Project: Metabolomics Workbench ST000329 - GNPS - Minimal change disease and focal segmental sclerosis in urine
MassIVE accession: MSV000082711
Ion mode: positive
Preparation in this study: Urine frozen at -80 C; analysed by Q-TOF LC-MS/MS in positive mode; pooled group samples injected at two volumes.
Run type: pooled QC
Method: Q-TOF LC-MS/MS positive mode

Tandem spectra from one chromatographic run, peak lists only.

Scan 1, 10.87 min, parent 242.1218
peakList <- data.frame(mz = c(73.967, 74.071, 84.963, 91.021, 91.058, 106.067, 113.938, 120.004, 138.134, 138.162, 147.836, 174.040, 194.862, 215.973, 228.829),
  I = c(10, 11, 11, 73, 16, 100, 38, 16, 36, 17, 10, 11, 12, 16, 12))

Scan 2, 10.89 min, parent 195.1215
peakList <- data.frame(mz = c(43.943, 45.035, 45.063, 88.937, 96.075, 108.052, 114.949, 116.968, 152.182, 188.160, 190.769),
  I = c(8, 100, 17, 15, 24, 12, 28, 51, 8, 9, 10))

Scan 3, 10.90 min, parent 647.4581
peakList <- data.frame(mz = c(137.948, 147.939, 200.230, 219.158, 219.189, 284.022, 290.021, 347.964, 375.902, 383.368, 401.896, 424.263, 440.968, 441.291, 503.108, 611.841, 616.886, 628.756),
  I = c(54, 46, 47, 46, 59, 43, 54, 55, 42, 73, 46, 92, 54, 100, 50, 50, 46, 51))

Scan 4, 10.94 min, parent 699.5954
peakList <- data.frame(mz = c(69.085, 73.027, 83.095, 97.099, 105.001, 105.119, 106.987, 123.008, 125.129, 125.158, 128.899, 143.012, 357.296, 429.308, 475.237, 516.630, 572.584, 613.594),
  I = c(20, 31, 13, 21, 100, 11, 14, 45, 78, 21, 13, 57, 29, 37, 10, 10, 10, 11))

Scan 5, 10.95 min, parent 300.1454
peakList <- data.frame(mz = c(58.990, 84.991, 98.086, 106.067, 106.110, 147.032, 201.974, 211.271, 250.795, 256.145, 282.132, 282.175, 283.313, 285.108, 286.331, 300.142),
  I = c(9, 8, 29, 85, 9, 19, 9, 10, 10, 12, 34, 28, 13, 18, 8, 100))

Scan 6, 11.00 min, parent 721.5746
peakList <- data.frame(mz = c(59.056, 59.068, 180.842, 203.147, 211.186, 290.928, 314.102, 346.883, 347.281, 397.268, 397.419, 398.267, 398.315, 398.490, 432.263, 475.349, 544.302, 721.570),
  I = c(22, 14, 6, 4, 4, 6, 4, 7, 7, 75, 4, 11, 5, 6, 5, 4, 10, 100))

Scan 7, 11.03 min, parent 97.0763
peakList <- data.frame(mz = c(52.929, 56.051, 56.084, 97.078),
  I = c(38, 96, 44, 100))

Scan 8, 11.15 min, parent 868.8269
peakList <- data.frame(mz = c(85.104, 241.780, 330.301, 581.542, 582.549, 582.764, 583.558, 584.561),
  I = c(2, 3, 4, 38, 100, 3, 9, 38))

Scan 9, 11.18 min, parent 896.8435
peakList <- data.frame(mz = c(45.046, 72.102, 117.951, 150.982, 291.921, 311.216, 318.169, 403.960, 420.866, 440.808, 460.451, 556.839, 638.125, 651.662, 720.349, 796.968, 860.704, 886.529),
  I = c(100, 7, 6, 7, 6, 11, 7, 7, 14, 9, 6, 6, 6, 7, 7, 9, 16, 6))

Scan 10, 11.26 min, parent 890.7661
peakList <- data.frame(mz = c(55.052, 71.086, 139.023, 428.735, 442.281, 529.022, 577.558, 589.503, 591.532, 603.531, 612.045, 617.557, 645.606, 813.034, 850.269, 850.426, 864.095, 890.764),
  I = c(10, 12, 4, 4, 4, 3, 8, 5, 8, 18, 4, 6, 12, 3, 5, 3, 7, 100))

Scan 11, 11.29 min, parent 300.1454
peakList <- data.frame(mz = c(43.050, 59.030, 89.057, 89.091, 93.058, 93.088, 97.036, 105.024, 106.063, 111.996, 147.029, 147.119, 187.143, 222.873, 265.138),
  I = c(20, 51, 29, 13, 58, 17, 8, 49, 100, 7, 44, 9, 27, 11, 10))

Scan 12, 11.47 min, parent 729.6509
peakList <- data.frame(mz = c(52.893, 130.856, 131.836, 184.073, 243.956, 277.755, 333.198, 338.916, 355.686, 361.305, 362.321, 363.315, 399.336, 399.406, 405.312, 555.992, 680.207, 699.002),
  I = c(100, 27, 25, 43, 27, 32, 83, 28, 26, 76, 74, 63, 49, 29, 39, 36, 31, 28))

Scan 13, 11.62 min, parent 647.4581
peakList <- data.frame(mz = c(41.982, 133.856, 164.916, 165.036, 189.171, 242.076, 268.857, 306.899, 326.220, 355.007, 370.458, 431.452, 442.789, 485.965, 510.585, 544.219, 590.125, 647.455),
  I = c(4, 5, 7, 5, 5, 4, 4, 6, 4, 4, 4, 6, 5, 4, 4, 7, 12, 100))

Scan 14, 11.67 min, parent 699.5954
peakList <- data.frame(mz = c(57.075, 71.085, 83.087, 85.103, 97.105, 99.111, 104.998, 105.035, 111.119, 113.136, 123.015, 177.009, 183.209, 342.151, 344.273, 429.295, 632.881, 699.593),
  I = c(14, 55, 32, 26, 47, 45, 100, 14, 38, 25, 15, 19, 17, 17, 14, 50, 17, 32))

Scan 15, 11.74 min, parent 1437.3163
peakList <- data.frame(mz = c(361.307, 362.310, 729.651, 730.653, 731.647),
  I = c(60, 13, 100, 70, 3))

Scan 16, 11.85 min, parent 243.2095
peakList <- data.frame(mz = c(81.069, 93.072, 105.066, 106.063, 106.092, 107.084, 109.099, 130.141, 133.091, 147.118, 149.130, 161.128, 161.885, 163.136, 190.231, 211.780),
  I = c(38, 20, 18, 28, 19, 11, 100, 11, 26, 30, 24, 27, 10, 18, 37, 14))

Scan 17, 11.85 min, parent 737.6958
peakList <- data.frame(mz = c(67.050, 81.073, 97.097, 109.096, 111.123, 125.129, 151.150, 219.211, 275.257, 316.305, 356.336, 367.330, 381.342, 421.393, 461.403, 529.481, 655.620, 712.092),
  I = c(58, 39, 40, 66, 48, 38, 56, 45, 43, 73, 48, 100, 46, 42, 46, 47, 45, 37))

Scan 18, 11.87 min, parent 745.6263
peakList <- data.frame(mz = c(72.909, 208.127, 211.179, 253.239, 271.833, 297.895, 413.810, 449.300, 463.302, 468.146, 488.286, 508.599, 537.944, 559.003, 581.983, 630.600, 641.349, 674.572),
  I = c(44, 38, 44, 46, 75, 37, 40, 100, 43, 39, 40, 38, 42, 97, 38, 38, 38, 40))

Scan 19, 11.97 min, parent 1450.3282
peakList <- data.frame(mz = c(165.931, 166.013, 166.078, 213.951, 443.454, 592.481, 625.734, 729.643, 730.642, 732.082, 743.653, 743.734, 744.608, 744.681, 876.368, 886.645, 1078.973, 1185.396),
  I = c(100, 7, 12, 6, 6, 8, 8, 49, 6, 7, 97, 27, 6, 6, 8, 6, 5, 7))

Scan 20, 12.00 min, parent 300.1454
peakList <- data.frame(mz = c(45.997, 69.067, 89.063, 92.047, 93.058, 100.070, 106.066, 118.994, 119.084, 147.079, 214.784, 221.266, 236.082, 237.806, 259.125, 264.108, 289.128),
  I = c(7, 9, 9, 9, 27, 8, 100, 41, 6, 28, 7, 7, 7, 6, 14, 9, 7))

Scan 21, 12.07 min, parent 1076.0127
peakList <- data.frame(mz = c(99.041, 99.124, 123.115, 125.131, 125.151, 138.172, 179.179, 205.187, 229.193, 327.306, 355.328, 369.352, 495.488, 676.123, 705.641, 707.667, 737.698, 1076.009),
  I = c(3, 4, 7, 15, 7, 3, 5, 3, 4, 4, 6, 100, 3, 3, 4, 9, 9, 11))

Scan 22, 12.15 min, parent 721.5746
peakList <- data.frame(mz = c(40.955, 59.060, 230.037, 254.732, 397.271, 397.313, 398.287, 419.768, 439.341, 474.563, 479.882, 494.016, 532.860, 580.531, 582.034, 630.086, 642.353, 721.576),
  I = c(16, 17, 9, 9, 44, 21, 9, 11, 9, 9, 9, 9, 13, 16, 15, 15, 10, 100))

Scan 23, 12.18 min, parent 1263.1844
peakList <- data.frame(mz = c(69.067, 81.067, 107.084, 109.103, 121.099, 135.117, 139.146, 149.137, 177.153, 203.176, 217.183, 231.209, 249.208, 269.226, 361.340, 421.386, 509.488, 668.654),
  I = c(49, 40, 22, 100, 23, 24, 32, 40, 35, 31, 22, 24, 29, 37, 34, 26, 22, 24))

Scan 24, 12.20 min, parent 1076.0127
peakList <- data.frame(mz = c(81.060, 95.085, 109.103, 133.105, 147.114, 161.140, 203.173, 217.194, 219.215, 243.207, 341.319, 369.353, 405.362, 543.142, 797.104, 813.593, 1074.286, 1076.015),
  I = c(5, 3, 7, 3, 10, 5, 4, 4, 4, 5, 6, 100, 5, 3, 9, 5, 3, 13))

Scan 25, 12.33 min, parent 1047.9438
peakList <- data.frame(mz = c(83.083, 125.131, 161.127, 162.125, 215.167, 219.212, 243.205, 266.244, 369.351, 370.046, 370.354, 370.458, 371.362, 371.818, 675.706, 681.612, 986.010, 1047.946),
  I = c(3, 4, 4, 5, 3, 5, 4, 3, 60, 3, 100, 5, 21, 4, 3, 4, 5, 69))

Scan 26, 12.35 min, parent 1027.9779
peakList <- data.frame(mz = c(81.072, 107.086, 135.121, 219.206, 287.269, 355.333, 369.350, 681.699, 695.706, 696.699, 707.711, 739.693, 775.772, 819.735, 983.989, 984.248, 984.994, 1027.979),
  I = c(3, 4, 3, 4, 5, 11, 6, 5, 33, 3, 5, 16, 3, 4, 100, 4, 14, 63))

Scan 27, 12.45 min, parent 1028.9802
peakList <- data.frame(mz = c(81.074, 95.084, 233.219, 235.244, 287.268, 303.311, 369.346, 682.698, 695.713, 696.706, 739.701, 740.707, 748.724, 777.795, 983.992, 984.987, 986.021, 1028.973),
  I = c(13, 14, 12, 9, 11, 15, 15, 12, 50, 37, 10, 21, 11, 8, 31, 100, 8, 94))

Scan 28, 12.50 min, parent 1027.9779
peakList <- data.frame(mz = c(116.886, 159.113, 219.214, 233.221, 233.251, 287.273, 355.332, 369.347, 575.764, 695.698, 695.986, 739.676, 983.984, 984.101, 984.212, 985.008, 997.804, 1027.970),
  I = c(9, 7, 18, 12, 8, 7, 13, 8, 7, 54, 8, 14, 100, 15, 7, 10, 7, 59))

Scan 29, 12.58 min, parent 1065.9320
peakList <- data.frame(mz = c(54.047, 80.927, 90.987, 139.953, 311.320, 420.345, 421.453, 449.743, 480.827, 489.900, 674.415, 701.953, 739.133, 742.597, 801.691, 905.565, 936.292, 1065.934),
  I = c(4, 4, 8, 7, 5, 5, 5, 4, 6, 6, 7, 5, 7, 11, 5, 5, 5, 100))

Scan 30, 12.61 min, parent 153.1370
peakList <- data.frame(mz = c(51.016, 51.906, 56.051, 81.051, 83.068, 96.068, 96.098, 136.094, 137.104, 153.135),
  I = c(7, 9, 24, 22, 13, 100, 24, 11, 24, 84))
